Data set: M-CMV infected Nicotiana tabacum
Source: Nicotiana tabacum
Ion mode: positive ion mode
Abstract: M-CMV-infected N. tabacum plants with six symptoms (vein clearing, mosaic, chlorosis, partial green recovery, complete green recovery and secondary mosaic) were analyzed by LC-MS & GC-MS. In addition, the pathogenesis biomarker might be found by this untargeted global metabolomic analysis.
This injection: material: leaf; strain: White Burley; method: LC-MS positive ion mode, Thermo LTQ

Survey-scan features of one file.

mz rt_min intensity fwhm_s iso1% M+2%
641.0 0.55 8.7e3 5 - -
348.3 0.55 5.0e4 3 - -
264.8 0.55 4.5e4 5 - -
212.1 0.55 3.2e4 4 - -
443.1 0.55 3.0e4 5 - -
530.1 0.55 2.2e4 5 - -
581.4 0.55 2.0e4 3 - -
433.8 0.55 1.9e4 5 - -
554.3 0.55 1.8e4 2 - -
736.4 0.55 1.7e4 4 - -
446.9 0.55 1.4e4 3 - -
268.9 0.55 1.4e4 5 - -
676.9 0.55 1.3e4 7 - -
724.1 0.55 1.3e4 5 - -
510.8 0.55 1.3e4 4 - -
932.9 0.55 1.3e4 4 - -
803.0 0.55 1.2e4 4 - -
562.3 0.55 1.2e4 4 - -
537.5 0.55 1.2e4 3 - -
409.2 0.55 1.2e4 3 - -
567.8 0.55 1.1e4 5 - -
728.7 0.55 1.0e4 2 - -
176.9 0.56 4.8e4 5 - -
573.0 0.56 4.2e4 5 - -
475.0 0.56 3.8e4 5 - -
276.9 0.56 3.0e4 5 - -
350.7 0.56 2.9e4 2 - -
265.9 0.56 2.8e4 3 - -
254.2 0.56 2.6e4 3 - -
516.4 0.56 2.6e4 3 - -
619.8 0.56 2.6e4 2 - -
799.1 0.56 2.5e4 4 - -
546.2 0.56 2.5e4 3 - -
623.1 0.56 2.5e4 2 - -
515.0 0.56 2.5e4 6 - -
514.0 0.56 2.4e4 5 - -
261.9 0.56 2.3e4 3 - -
659.0 0.56 2.3e4 3 - -
509.5 0.56 2.3e4 3 - -
644.1 0.56 2.2e4 2 - -
